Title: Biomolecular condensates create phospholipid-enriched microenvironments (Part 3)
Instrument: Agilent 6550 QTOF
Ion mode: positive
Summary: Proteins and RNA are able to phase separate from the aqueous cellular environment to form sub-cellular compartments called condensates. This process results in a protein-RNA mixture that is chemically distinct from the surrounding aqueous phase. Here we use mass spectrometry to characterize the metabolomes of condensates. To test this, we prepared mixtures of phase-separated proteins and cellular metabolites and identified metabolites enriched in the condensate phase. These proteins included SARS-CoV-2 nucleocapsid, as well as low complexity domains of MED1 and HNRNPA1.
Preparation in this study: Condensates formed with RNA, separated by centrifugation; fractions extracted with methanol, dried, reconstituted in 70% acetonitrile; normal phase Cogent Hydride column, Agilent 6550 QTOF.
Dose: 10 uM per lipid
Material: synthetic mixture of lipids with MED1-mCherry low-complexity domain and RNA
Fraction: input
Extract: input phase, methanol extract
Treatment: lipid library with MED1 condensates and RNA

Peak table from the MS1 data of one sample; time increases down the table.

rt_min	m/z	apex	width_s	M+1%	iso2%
9.01	376.994	1.2e4	9	-	-
9.01	224.165	1.1e4	42	-	-
9.01	407.190	9.2e3	9	-	-
9.01	447.379	9.1e3	9	-	-
9.01	355.251	9.0e3	34	-	-
9.01	374.364	8.4e3	13	-	-
9.01	439.389	8.3e3	37	-	-
9.01	489.133	8.0e3	23	-	-
9.01	150.076	7.1e3	27	-	-
9.01	358.288	6.8e3	32	-	-
9.01	328.216	6.7e3	28	-	-
9.01	215.128	6.5e3	35	-	-
9.01	730.999	6.1e3	4	-	-
9.01	459.272	6.1e3	26	-	-
9.01	372.078	5.9e3	20	-	-
9.01	734.995	5.7e3	4	-	-
9.01	274.199	5.0e3	11	-	-
9.01	125.093	4.8e3	8	-	-
9.01	253.144	4.7e3	11	-	-
9.01	279.230	4.6e3	24	-	-
9.03	268.103	2.3e4	20	-	-
9.03	292.104	2.1e4	15	-	-
9.03	399.322	1.6e4	48	-	-
9.03	185.154	1.3e4	64	-	-
9.03	253.044	1.1e4	8	-	-
9.03	273.208	8.9e3	37	-	-
9.03	243.165	8.5e3	37	-	-
9.03	199.138	8.3e3	37	-	-
9.03	192.102	7.9e3	35	-	-
9.03	152.107	7.6e3	33	-	-
9.03	378.991	7.5e3	7	-	-
9.03	178.107	7.5e3	10	-	-
9.03	356.307	7.3e3	6	-	-
9.03	322.317	7.0e3	24	-	-
9.03	219.102	7.0e3	34	-	-
9.03	344.264	6.4e3	9	-	-
9.03	373.306	6.1e3	23	-	-
9.03	265.214	5.8e3	24	-	-
9.03	336.327	5.6e3	19	-	-
9.03	353.304	5.3e3	32	-	-
